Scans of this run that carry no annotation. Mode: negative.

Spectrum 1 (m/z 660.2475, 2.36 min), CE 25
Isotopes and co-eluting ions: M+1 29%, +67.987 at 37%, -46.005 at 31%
(102.9560 150);
(112.9847 262);
(164.9268 153);
(170.8158 129);
(174.9560 405);
(223.9665 156);
(281.2492 384);
(304.9166 218);
(546.2544 999);
(614.2402 191)

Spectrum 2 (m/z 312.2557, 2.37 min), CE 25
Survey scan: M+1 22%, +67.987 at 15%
(96.0061 52);
(112.1407 46);
(174.9565 253);
(175.9583 371);
(176.9606 46);
(181.9164 63);
(215.8460 64);
(215.8668 58);
(227.0747 48);
(312.2556 999)

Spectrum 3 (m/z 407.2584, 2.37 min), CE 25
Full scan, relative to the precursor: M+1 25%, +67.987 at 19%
(78.9582 96);
(110.9844 165);
(124.9792 58);
(167.0112 326);
(174.9555 64);
(217.0469 76);
(239.2359 84);
(270.8873 65);
(276.9198 59);
(407.2580 999)

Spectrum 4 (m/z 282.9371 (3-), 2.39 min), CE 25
(81.8784 123);
(127.1619 117);
(146.9609 999);
(152.9792 277);
(174.3966 112);
(214.9488 319);
(667.6819 130);
(738.8254 142);
(787.5381 134);
(831.1018 121)

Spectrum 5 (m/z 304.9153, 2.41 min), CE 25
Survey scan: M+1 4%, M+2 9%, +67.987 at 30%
(146.9608 164);
(174.9559 999);
(304.9155 35)

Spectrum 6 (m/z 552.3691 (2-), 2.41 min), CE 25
(112.9846 119);
(143.5949 87);
(213.6645 271);
(301.9459 109);
(348.9094 120);
(492.3484 999);
(506.2613 251);
(741.0690 103);
(816.5297 97);
(923.6362 87)

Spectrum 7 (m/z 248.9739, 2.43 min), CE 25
(112.9850 856);
(180.9118 134);
(180.9233 85);
(248.9741 999)

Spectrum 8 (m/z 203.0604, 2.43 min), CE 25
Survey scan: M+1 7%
(114.9379 94);
(118.9655 71);
(156.9991 65);
(158.9977 44);
(161.0129 999);
(175.0658 32);
(201.0467 34);
(203.0604 203)

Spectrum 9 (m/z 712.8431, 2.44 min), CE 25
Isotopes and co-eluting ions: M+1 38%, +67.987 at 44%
(112.9849 240);
(174.9563 234);
(215.9039 156);
(304.9148 999);
(372.9024 297);
(441.1068 108);
(489.2654 121)

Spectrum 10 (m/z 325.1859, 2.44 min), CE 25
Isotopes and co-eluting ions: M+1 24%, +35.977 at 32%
(144.9595 62);
(146.9611 84);
(174.9556 195);
(188.9501 123);
(189.0083 243);
(214.7843 98);
(214.8068 93);
(279.8608 56);
(301.9436 63);
(325.1842 999)

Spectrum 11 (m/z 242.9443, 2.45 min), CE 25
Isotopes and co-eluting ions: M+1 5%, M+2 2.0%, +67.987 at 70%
(146.9608 255);
(174.9559 999)

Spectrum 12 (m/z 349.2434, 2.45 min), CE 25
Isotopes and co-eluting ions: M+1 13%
(96.9595 47);
(212.9332 47);
(218.9826 58);
(244.2744 30);
(248.9266 35);
(266.0690 27);
(302.9350 96);
(306.2517 24);
(320.9466 53);
(349.2432 999)

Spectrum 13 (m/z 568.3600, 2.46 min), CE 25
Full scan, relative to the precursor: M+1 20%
(151.9954 50);
(215.0818 105);
(215.2113 49);
(283.2651 999);
(296.8869 49);
(304.9148 61);
(508.3431 399);
(514.4883 42)

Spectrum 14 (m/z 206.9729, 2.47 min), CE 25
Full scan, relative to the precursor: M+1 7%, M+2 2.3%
(118.9924 139);
(162.9826 999);
(206.9731 510)

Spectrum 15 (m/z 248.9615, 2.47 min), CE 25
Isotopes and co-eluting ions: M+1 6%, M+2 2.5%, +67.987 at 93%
(112.9849 999);
(180.9118 172);
(180.9230 102)

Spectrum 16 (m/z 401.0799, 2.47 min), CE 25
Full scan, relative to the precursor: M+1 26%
(86.0364 99);
(112.9849 679);
(174.9568 190);
(209.1342 99);
(214.7893 127);
(214.8102 216);
(264.9381 166);
(313.0984 448);
(331.1098 999);
(357.0893 539)

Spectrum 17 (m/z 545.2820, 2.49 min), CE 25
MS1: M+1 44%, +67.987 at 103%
(214.0746 105);
(214.0986 75);
(278.9152 221);
(408.8757 130);
(436.8623 46);
(545.2816 999)

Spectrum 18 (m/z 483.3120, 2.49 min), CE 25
(174.9560 88);
(193.0882 60);
(215.9634 123);
(278.9154 999);
(346.9017 85);
(415.3220 573);
(483.3118 731)

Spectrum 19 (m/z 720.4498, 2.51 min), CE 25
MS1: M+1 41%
(92.9097 124);
(112.9845 241);
(171.1021 999);
(186.0520 143);
(215.1818 323);
(281.2489 527);
(301.9431 145);
(305.8269 135);
(506.3223 151);
(660.4207 362)

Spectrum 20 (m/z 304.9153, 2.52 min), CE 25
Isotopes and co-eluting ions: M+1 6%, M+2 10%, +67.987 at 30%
(146.9608 169);
(174.9559 999);
(304.9146 38)

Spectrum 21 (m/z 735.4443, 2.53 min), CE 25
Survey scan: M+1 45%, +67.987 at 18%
(102.9565 114);
(112.9851 109);
(114.0378 253);
(174.0568 141);
(217.9503 138);
(255.1149 374);
(318.1130 94);
(539.4223 577);
(657.4669 999)

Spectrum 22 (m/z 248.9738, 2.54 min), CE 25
(112.9849 964);
(180.9119 161);
(180.9232 92);
(248.9740 999)

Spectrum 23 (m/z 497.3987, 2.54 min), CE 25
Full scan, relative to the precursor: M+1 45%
(148.1185 868);
(170.1182 999);
(351.2641 938);
(364.1634 879);
(373.3205 919);
(453.0956 937)

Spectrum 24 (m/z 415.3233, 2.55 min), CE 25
(148.9569 128);
(174.9558 100);
(214.1785 123);
(250.1197 71);
(250.9214 87);
(257.3098 61);
(278.9160 999);
(279.9231 69);
(368.0815 66);
(415.3225 503)

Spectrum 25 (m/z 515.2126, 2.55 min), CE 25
(174.9560 999);
(242.9444 677);
(264.2632 54);
(294.3261 65);
(310.8693 160);
(310.9325 76);
(378.8580 93);
(400.8543 54);
(423.2188 643);
(469.2064 573)

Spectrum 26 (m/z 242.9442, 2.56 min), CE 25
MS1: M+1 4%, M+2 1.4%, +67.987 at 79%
(146.9608 274);
(174.9559 999)

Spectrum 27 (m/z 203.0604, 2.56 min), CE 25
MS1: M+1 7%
(114.9379 62);
(118.9660 87);
(156.9993 69);
(158.9970 35);
(161.0129 999);
(203.0602 240)

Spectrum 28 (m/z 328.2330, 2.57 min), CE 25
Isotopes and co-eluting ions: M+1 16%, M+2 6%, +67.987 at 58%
(146.9230 234);
(171.0948 96);
(174.9561 437);
(178.2182 107);
(188.7813 101);
(191.9459 999);
(197.0609 162);
(240.0920 120);
(241.0513 234)

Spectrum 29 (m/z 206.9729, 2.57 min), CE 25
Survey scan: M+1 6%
(118.9924 143);
(162.9826 999);
(206.9730 474)

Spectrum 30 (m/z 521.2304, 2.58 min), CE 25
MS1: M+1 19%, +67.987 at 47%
(112.9851 999);
(174.9559 224);
(180.9718 191);
(213.8579 341);
(248.9603 297);
(316.8893 344);
(351.2684 912);
(385.2536 895);
(407.2375 452);
(453.2405 474)

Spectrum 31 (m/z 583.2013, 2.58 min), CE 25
(81.9370 102);
(174.9557 999);
(242.9442 844);
(310.9320 136);
(311.9928 104);
(378.8620 113);
(423.2201 310);
(469.2085 818);
(515.2125 504);
(544.3409 107)

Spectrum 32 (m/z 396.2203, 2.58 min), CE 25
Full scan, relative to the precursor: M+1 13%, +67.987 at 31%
(100.9670 562);
(126.9041 197);
(174.9559 283);
(191.9467 999);
(192.9297 219);
(213.7959 215);
(213.8195 226);
(301.9053 171);
(328.2338 433);
(396.2189 514)

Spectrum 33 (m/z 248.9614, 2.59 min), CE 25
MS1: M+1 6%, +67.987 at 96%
(112.9849 999);
(180.9119 159);
(180.9234 93)

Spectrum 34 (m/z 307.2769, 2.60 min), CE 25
(102.9560 526);
(111.0559 69);
(112.9849 77);
(174.9556 168);
(176.9616 56);
(214.9261 95);
(250.2543 53);
(260.9321 86);
(278.9440 98);
(307.2768 999)

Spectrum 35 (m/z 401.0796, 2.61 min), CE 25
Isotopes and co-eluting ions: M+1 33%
(112.9847 629);
(174.9560 175);
(215.8504 122);
(215.8701 156);
(248.9085 148);
(264.8770 199);
(264.9397 181);
(313.0991 515);
(331.1113 999);
(357.0897 704)

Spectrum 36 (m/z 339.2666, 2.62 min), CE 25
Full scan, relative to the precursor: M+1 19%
(95.1048 62);
(126.9046 107);
(163.1123 109);
(220.8441 58);
(322.9793 58);
(328.0725 61);
(339.2711 999)

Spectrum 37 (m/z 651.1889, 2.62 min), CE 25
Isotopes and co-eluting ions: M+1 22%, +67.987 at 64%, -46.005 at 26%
(112.9849 321);
(174.9564 999);
(242.9437 679);
(469.2070 773);
(491.1938 280);
(515.2161 541)

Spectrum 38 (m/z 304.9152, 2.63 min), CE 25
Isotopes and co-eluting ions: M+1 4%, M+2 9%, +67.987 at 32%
(146.9607 172);
(174.9559 999);
(304.9143 37)

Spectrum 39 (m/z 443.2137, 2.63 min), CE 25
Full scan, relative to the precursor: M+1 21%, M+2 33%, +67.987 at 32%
(102.9561 272);
(112.9850 212);
(174.9563 217);
(214.1136 583);
(301.9421 248);
(306.9191 185);
(307.2758 335);
(351.2673 999);
(407.2363 285);
(443.2137 667)

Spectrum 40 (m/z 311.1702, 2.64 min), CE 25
(146.9608 91);
(174.9559 999);
(242.9441 37);
(282.8813 33);
(311.1698 71)

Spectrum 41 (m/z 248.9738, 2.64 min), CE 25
(112.9849 965);
(180.9118 145);
(180.9230 89);
(180.9728 29);
(248.9739 999)

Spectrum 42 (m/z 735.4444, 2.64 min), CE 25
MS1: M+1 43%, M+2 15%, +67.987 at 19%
(103.9397 76);
(112.9852 165);
(114.0377 266);
(158.0283 184);
(174.0566 111);
(255.1148 522);
(312.2393 83);
(519.3872 96);
(539.4255 475);
(657.4665 999)

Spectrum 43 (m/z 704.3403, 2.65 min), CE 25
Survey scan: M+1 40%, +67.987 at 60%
(112.9849 999);
(180.9726 68);
(213.7966 128);
(213.8208 167);
(221.2449 64)

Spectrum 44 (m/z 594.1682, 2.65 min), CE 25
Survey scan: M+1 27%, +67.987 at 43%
(112.9858 232);
(131.0345 338);
(174.9565 647);
(273.0232 209);
(309.2820 999);
(321.9043 267);
(412.1869 438);
(458.1926 512);
(534.3619 331);
(538.9189 225)

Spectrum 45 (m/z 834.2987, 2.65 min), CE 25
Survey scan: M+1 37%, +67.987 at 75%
(76.9999 116);
(174.9564 999);
(215.9566 274);
(242.9448 315);
(295.9124 132);
(562.2567 186)

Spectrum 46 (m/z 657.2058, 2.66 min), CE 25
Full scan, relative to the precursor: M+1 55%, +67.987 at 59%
(112.9849 999);
(146.1939 291);
(155.0017 288);
(255.1144 915);
(304.9149 305);
(365.0947 309);
(385.2572 330);
(453.2426 559);
(539.4276 813)

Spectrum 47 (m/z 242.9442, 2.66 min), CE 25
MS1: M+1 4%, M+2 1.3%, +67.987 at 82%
(146.9608 257);
(174.9559 999)

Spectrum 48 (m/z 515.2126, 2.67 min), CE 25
(174.9559 999);
(188.8698 42);
(242.9440 543);
(310.8698 48);
(310.9335 80);
(378.8655 47);
(400.8558 47);
(423.2190 503);
(469.2082 391);
(515.2161 91)

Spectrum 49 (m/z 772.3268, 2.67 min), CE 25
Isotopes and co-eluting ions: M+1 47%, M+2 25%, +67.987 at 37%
(93.8898 86);
(112.9849 999);
(214.8067 196);
(220.9805 87);
(240.7843 84);
(292.6906 92);
(331.0857 81);
(492.1827 94);
(613.1082 96);
(674.9412 105)

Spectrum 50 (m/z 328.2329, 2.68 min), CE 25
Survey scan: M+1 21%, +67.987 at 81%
(146.9233 170);
(174.9565 662);
(191.9464 999);
(197.0617 151);
(216.1243 219);
(240.0642 203);
(241.0518 153);
(281.8549 159);
(311.9744 120);
(328.2309 228)

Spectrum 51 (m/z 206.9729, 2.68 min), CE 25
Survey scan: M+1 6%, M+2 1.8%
(118.9923 142);
(162.9825 999);
(206.9729 500)

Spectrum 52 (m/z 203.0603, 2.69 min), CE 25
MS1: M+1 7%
(114.9381 89);
(118.9657 100);
(156.9986 72);
(158.9973 47);
(161.0129 999);
(203.0603 234)

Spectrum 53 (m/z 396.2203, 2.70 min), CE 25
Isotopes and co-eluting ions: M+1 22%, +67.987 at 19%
(100.9671 773);
(146.9221 160);
(152.1960 141);
(174.9555 362);
(190.9286 278);
(191.9464 999);
(192.9290 224);
(328.2336 675);
(396.2203 540)

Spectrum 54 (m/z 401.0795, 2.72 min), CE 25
(112.9850 798);
(180.9738 129);
(248.9055 159);
(264.8737 101);
(281.9898 97);
(313.1024 495);
(331.1100 999);
(333.0013 125);
(355.3511 94);
(357.0897 735)

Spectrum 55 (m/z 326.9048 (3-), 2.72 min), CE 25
(102.9478 104);
(146.9382 912);
(146.9603 67);
(174.9559 806);
(190.9283 999);
(213.6642 144);
(242.9454 65);
(258.9243 55);
(283.2440 144);
(301.9089 72)

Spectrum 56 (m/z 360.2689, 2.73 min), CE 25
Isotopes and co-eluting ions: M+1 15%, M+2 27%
(79.9913 236);
(112.9849 378);
(157.0120 609);
(174.9562 291);
(213.8226 999);
(224.9395 853);
(301.9468 300)

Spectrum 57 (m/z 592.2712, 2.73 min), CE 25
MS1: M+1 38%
(103.9195 230);
(134.0253 161);
(163.8715 169);
(174.9558 798);
(195.0669 161);
(304.9154 263);
(503.2826 322);
(514.4034 173);
(547.2731 262);
(592.2718 999)

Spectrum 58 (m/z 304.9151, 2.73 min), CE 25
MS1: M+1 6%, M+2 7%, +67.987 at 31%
(146.9607 177);
(174.9559 999);
(304.9148 36)

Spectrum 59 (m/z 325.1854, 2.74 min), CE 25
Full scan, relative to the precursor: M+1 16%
(144.9036 47);
(144.9427 58);
(146.9605 46);
(174.9566 112);
(188.9322 34);
(188.9496 49);
(189.0081 151);
(272.3337 27);
(301.9076 31);
(325.1845 999)

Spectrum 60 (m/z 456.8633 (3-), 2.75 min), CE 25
(116.4707 66);
(160.9772 68);
(174.9557 999);
(217.9547 62);
(240.5596 64);
(276.8965 154);
(304.9131 289);
(320.8857 341);
(321.5774 64);
(826.7256 63)

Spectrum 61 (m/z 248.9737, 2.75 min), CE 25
(112.9849 999);
(180.9120 156);
(180.9236 82);
(248.9739 802)

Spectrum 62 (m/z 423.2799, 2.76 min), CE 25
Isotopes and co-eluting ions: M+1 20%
(96.9594 30);
(109.8870 10);
(112.9839 13);
(122.9671 11);
(174.9558 25);
(218.9826 84);
(278.8587 12);
(423.2803 999)

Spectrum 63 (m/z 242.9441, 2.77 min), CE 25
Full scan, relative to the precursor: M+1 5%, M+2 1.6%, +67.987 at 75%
(146.9608 267);
(174.9559 999)

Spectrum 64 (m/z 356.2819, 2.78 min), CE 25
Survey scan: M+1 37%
(112.9849 319);
(174.9559 999);
(202.0364 153);
(288.9374 417)

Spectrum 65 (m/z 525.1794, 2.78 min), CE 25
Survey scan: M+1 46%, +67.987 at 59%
(174.9559 993);
(216.8058 62);
(242.9432 111);
(252.9158 118);
(276.8992 78);
(304.9152 304);
(320.8868 156);
(433.4721 68);
(433.7617 67);
(457.1930 999)

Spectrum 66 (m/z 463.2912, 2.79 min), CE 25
(96.9591 115);
(112.9847 112);
(146.9379 108);
(174.9558 340);
(190.9282 155);
(242.9440 117);
(299.3187 44);
(327.2329 102);
(395.2192 113);
(463.2891 999)

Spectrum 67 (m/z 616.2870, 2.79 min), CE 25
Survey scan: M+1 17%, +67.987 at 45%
(112.9848 79);
(153.0961 74);
(192.0629 69);
(196.0378 96);
(213.8868 206);
(283.2659 703);
(301.9085 88);
(422.4329 65);
(480.3126 999);
(548.2921 205)

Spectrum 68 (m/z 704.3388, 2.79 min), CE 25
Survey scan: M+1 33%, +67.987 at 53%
(112.9848 999);
(135.0334 152);
(192.2330 178);
(271.0596 170);
(301.9496 369);
(315.0553 169);
(414.7446 190)

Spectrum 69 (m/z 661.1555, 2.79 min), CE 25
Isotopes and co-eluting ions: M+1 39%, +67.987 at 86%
(174.9557 999);
(193.9486 136);
(242.9443 140);
(252.9166 153);
(268.0811 133);
(304.9153 486);
(320.8989 167);
(453.8109 150);
(457.1937 942);
(514.7523 133)

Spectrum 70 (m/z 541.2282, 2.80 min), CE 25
(112.9850 371);
(174.9559 559);
(268.8879 561);
(268.9573 337);
(284.2676 398);
(321.3646 307);
(378.8822 659);
(449.2364 999);
(481.3084 354);
(495.2237 766)

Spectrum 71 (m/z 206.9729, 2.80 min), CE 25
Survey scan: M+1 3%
(118.9924 136);
(162.9826 999);
(206.9729 494)

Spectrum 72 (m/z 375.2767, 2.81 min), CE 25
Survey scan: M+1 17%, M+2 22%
(82.8970 167);
(89.0840 144);
(102.9560 999);
(112.9850 271);
(174.9552 214);
(214.2124 555);
(291.0920 513);
(359.1539 493)

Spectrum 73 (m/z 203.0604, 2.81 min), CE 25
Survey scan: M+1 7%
(114.9381 84);
(118.9657 93);
(156.9991 84);
(158.9978 47);
(161.0129 999);
(203.0604 225)

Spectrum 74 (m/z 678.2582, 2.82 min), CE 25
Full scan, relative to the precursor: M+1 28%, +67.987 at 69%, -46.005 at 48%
(171.1019 96);
(174.9559 210);
(235.8951 86);
(236.9485 92);
(243.1558 86);
(325.9970 302);
(406.8658 150);
(413.2256 194);
(564.2631 999);
(583.8278 94)

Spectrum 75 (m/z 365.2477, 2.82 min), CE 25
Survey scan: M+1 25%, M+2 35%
(160.9757 361);
(166.9241 355);
(174.9559 999);
(216.9127 260);
(228.9641 321);
(243.8408 260);
(329.3283 256);
(355.3674 269)

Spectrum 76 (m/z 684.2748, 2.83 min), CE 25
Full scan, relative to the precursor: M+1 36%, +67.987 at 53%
(112.9848 313);
(196.0392 114);
(214.9038 171);
(283.2652 663);
(315.7441 97);
(377.0076 96);
(480.3115 999);
(541.5811 93);
(548.2946 322)

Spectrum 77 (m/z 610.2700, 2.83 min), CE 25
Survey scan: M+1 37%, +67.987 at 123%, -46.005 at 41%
(164.9271 124);
(196.0373 107);
(216.1302 144);
(279.9911 97);
(298.0006 468);
(363.0369 79);
(367.1266 92);
(403.1991 107);
(518.2515 119);
(564.2639 999)

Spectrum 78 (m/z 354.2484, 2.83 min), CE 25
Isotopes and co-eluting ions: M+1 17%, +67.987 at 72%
(140.1621 228);
(174.9558 317);
(213.9941 849);
(218.9504 290);
(218.9833 999);
(327.7243 241)

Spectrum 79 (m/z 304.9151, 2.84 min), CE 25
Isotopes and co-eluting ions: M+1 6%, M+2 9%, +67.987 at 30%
(146.9607 182);
(174.9558 999);
(304.9149 34)

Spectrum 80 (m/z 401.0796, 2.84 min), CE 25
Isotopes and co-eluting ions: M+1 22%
(112.9848 888);
(174.9567 128);
(180.9735 218);
(248.9046 191);
(264.8759 167);
(264.9409 206);
(313.1002 506);
(331.1104 999);
(357.0886 675)

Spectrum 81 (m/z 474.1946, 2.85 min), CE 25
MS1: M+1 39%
(146.9740 138);
(174.9554 162);
(185.8525 159);
(190.9650 999);
(313.1857 228);
(357.1754 501);
(401.1653 547);
(474.1942 201)

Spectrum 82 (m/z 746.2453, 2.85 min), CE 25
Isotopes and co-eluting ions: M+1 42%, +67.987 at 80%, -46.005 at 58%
(112.9850 296);
(170.1158 232);
(174.1439 188);
(174.9559 434);
(214.0771 407);
(214.1011 340);
(267.0514 185);
(304.9351 290);
(564.2631 999);
(677.2134 215)

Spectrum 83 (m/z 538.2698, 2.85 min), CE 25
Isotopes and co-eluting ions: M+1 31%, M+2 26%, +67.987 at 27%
(112.9850 196);
(128.0694 90);
(142.8232 93);
(174.9563 147);
(196.0381 105);
(283.2652 999);
(297.1556 95);
(462.0019 106);
(480.3103 749);
(538.2697 302)

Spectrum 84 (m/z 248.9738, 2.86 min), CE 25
(112.9849 999);
(180.9122 177);
(180.9236 86);
(248.9739 740)

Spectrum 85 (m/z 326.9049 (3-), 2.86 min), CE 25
(102.9479 131);
(112.9851 62);
(116.9279 51);
(146.9381 999);
(146.9600 67);
(174.9561 887);
(190.9281 972);
(214.2260 129);
(229.1953 83);
(283.2439 296)

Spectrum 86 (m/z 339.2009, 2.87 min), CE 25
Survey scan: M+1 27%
(75.9197 28);
(134.9760 36);
(158.9288 33);
(202.9200 35);
(202.9637 36);
(248.7543 29);
(271.2285 189);
(288.9039 50);
(292.9151 36);
(339.2010 999)

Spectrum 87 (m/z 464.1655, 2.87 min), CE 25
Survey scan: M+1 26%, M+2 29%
(94.8889 183);
(174.9556 579);
(180.9362 999);
(191.9474 493);
(327.3168 210);
(347.1472 739);
(361.0245 209);
(391.1361 703);
(434.1243 209);
(464.1649 345)

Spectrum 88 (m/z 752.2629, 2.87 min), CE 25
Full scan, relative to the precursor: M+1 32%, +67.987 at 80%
(112.9852 707);
(120.8998 120);
(195.9899 127);
(208.8998 143);
(283.2664 347);
(304.1349 117);
(480.3108 999);
(548.2969 387)

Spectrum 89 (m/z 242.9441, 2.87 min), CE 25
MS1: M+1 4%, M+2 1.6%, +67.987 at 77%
(146.9607 253);
(174.9558 999)

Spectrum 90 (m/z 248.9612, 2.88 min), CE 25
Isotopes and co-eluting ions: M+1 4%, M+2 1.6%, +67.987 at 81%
(112.9849 999);
(180.9118 143);
(180.9231 89)

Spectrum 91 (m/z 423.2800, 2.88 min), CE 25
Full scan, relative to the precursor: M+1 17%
(96.1163 31);
(174.9557 36);
(218.9496 40);
(218.9822 181);
(284.7119 28);
(308.8898 79);
(326.9015 35);
(423.2799 999)

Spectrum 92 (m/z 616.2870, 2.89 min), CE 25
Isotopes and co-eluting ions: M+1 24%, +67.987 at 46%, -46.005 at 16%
(75.0443 50);
(112.0959 40);
(112.9851 103);
(174.9568 112);
(196.0376 54);
(283.2654 680);
(432.0322 46);
(432.9995 45);
(480.3118 999);
(548.2942 192)

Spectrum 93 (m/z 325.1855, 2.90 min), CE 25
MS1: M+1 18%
(108.9227 27);
(144.9425 32);
(146.9605 39);
(174.9563 87);
(178.9494 29);
(188.9317 26);
(189.0079 128);
(252.8790 23);
(256.9103 23);
(325.1851 999)

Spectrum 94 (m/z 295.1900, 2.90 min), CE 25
(130.9832 126);
(158.9782 999);
(164.9268 182);
(174.9561 72);
(180.9220 79);
(226.9671 60);
(227.2020 568);
(248.9101 126);
(266.9026 51);
(295.1898 188)

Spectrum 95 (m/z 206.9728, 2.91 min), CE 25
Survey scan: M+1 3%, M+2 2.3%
(118.9924 134);
(162.9826 999);
(206.9729 466)

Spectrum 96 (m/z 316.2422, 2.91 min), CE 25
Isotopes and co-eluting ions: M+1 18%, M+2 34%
(112.9849 999);
(180.9111 41);
(180.9235 38);
(180.9731 65);
(248.9040 186)

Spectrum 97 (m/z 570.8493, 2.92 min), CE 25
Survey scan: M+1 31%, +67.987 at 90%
(146.0882 33);
(174.9560 432);
(214.8006 82);
(214.8209 49);
(304.9149 999);
(304.9543 59);
(434.8755 348)

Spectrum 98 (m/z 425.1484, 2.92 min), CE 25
(83.0419 64);
(112.9849 137);
(125.1054 51);
(146.9609 90);
(158.9780 194);
(174.9559 999);
(202.7864 57);
(278.9133 57);
(288.9370 673);
(357.1600 717)

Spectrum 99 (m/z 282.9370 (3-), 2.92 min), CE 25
(94.5890 72);
(146.9608 999);
(152.9784 107);
(174.9560 81);
(213.7540 234);
(214.9495 219);
(239.0379 80);
(274.3489 73);
(580.5803 83);
(699.4167 79)

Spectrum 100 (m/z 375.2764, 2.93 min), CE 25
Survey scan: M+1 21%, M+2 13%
(102.9563 290);
(112.9853 189);
(174.9564 409);
(183.9136 228);
(215.9032 243);
(243.2034 127);
(287.1234 139);
(291.0923 839);
(331.1099 167);
(359.1562 999)

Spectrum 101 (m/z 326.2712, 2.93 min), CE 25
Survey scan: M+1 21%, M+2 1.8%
(101.0460 80);
(102.9482 174);
(145.9414 208);
(146.9380 999);
(174.9561 730);
(189.9316 139);
(190.9286 648);
(214.1725 274);
(308.8928 100)

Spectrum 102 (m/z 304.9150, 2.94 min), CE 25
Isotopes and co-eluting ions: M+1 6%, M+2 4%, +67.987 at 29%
(146.9607 165);
(174.9559 999);
(304.9147 34)

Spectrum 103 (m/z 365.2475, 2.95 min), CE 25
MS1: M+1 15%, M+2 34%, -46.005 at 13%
(79.0747 160);
(127.1174 167);
(146.9614 303);
(160.9761 672);
(174.9558 999);
(228.9649 303);
(235.9264 337);
(297.1552 230);
(297.2440 321);
(321.2915 516)

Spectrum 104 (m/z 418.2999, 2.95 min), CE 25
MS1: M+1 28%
(140.0118 38);
(146.9596 43);
(174.9555 112);
(213.9079 102);
(213.9292 35);
(304.9167 58);
(329.8158 32);
(351.0110 37);
(381.7946 34);
(418.3018 999)

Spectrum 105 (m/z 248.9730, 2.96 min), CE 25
(112.9849 999);
(180.9118 155);
(180.9229 77);
(248.9739 380)

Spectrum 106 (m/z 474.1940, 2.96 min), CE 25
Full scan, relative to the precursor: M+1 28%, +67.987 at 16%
(103.9194 87);
(146.9748 130);
(175.9409 61);
(190.9649 999);
(215.0928 67);
(255.2341 70);
(313.1846 290);
(357.1754 579);
(401.1648 440);
(474.1967 175)

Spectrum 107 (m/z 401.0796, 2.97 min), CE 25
(112.9849 999);
(174.9563 272);
(180.9730 171);
(248.9067 299);
(264.9393 225);
(313.0992 437);
(313.1857 425);
(331.1101 941);
(357.0889 784);
(357.1718 355)

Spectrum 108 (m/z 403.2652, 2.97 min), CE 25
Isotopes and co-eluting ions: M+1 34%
(106.1038 39);
(110.9425 64);
(112.9849 92);
(154.9318 178);
(174.9561 86);
(198.9227 142);
(213.8784 59);
(213.9005 74);
(274.2374 36);
(403.2654 999)

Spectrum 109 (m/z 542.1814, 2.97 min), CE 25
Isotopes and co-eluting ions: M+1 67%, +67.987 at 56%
(92.0230 161);
(112.9848 212);
(138.8730 156);
(190.9646 999);
(306.9848 158);
(338.8817 290);
(357.1743 364);
(401.1635 395);
(406.8699 335);
(474.1954 923)

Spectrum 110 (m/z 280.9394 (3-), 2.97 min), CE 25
(92.3991 115);
(98.0810 135);
(126.9283 115);
(212.9333 789);
(212.9714 187);
(216.9227 163);
(217.0883 152);
(234.9334 999);
(699.7968 133)

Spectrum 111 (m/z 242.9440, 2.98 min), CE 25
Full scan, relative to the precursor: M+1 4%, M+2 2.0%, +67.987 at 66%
(146.9607 275);
(174.9559 999)

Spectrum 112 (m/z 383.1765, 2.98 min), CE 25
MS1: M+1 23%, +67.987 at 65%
(140.9063 13);
(145.8507 15);
(178.9488 105);
(215.0209 22);
(246.9204 49);
(317.2743 14);
(353.1674 81);
(355.1822 108);
(364.0777 16);
(383.1763 999)

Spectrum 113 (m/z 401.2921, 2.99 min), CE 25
(112.9851 803);
(174.9563 115);
(264.9376 171);
(301.9473 120);
(313.0994 514);
(313.1829 396);
(331.1099 999);
(333.0031 120);
(357.0898 806);
(357.1750 318)

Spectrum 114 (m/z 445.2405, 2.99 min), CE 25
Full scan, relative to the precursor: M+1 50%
(145.0081 83);
(174.9559 60);
(178.9487 45);
(188.9986 395);
(308.8935 96);
(369.7283 28);
(445.2410 999)

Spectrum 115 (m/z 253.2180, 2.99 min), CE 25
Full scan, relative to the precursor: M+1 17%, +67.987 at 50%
(209.1537 5);
(253.2180 999)

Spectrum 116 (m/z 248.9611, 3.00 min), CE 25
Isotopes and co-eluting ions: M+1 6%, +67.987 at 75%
(112.9849 999);
(180.9121 145);
(180.9236 93)

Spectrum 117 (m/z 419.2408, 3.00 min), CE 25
(89.0237 204);
(119.0090 93);
(146.9607 80);
(162.9990 440);
(174.9560 298);
(214.9501 81);
(304.9149 142);
(333.0033 81);
(351.0139 125);
(419.2419 999)

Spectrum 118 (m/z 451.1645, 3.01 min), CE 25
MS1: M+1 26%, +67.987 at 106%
(107.8794 49);
(174.9559 428);
(178.9475 71);
(246.9203 90);
(304.9163 64);
(314.9087 75);
(383.1764 999)

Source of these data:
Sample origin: Homo sapiens
Acquired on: ABI Sciex 6600 TripleTOF
Strain: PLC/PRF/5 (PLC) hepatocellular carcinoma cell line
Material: Cultured cells
Genotype: wild type
Run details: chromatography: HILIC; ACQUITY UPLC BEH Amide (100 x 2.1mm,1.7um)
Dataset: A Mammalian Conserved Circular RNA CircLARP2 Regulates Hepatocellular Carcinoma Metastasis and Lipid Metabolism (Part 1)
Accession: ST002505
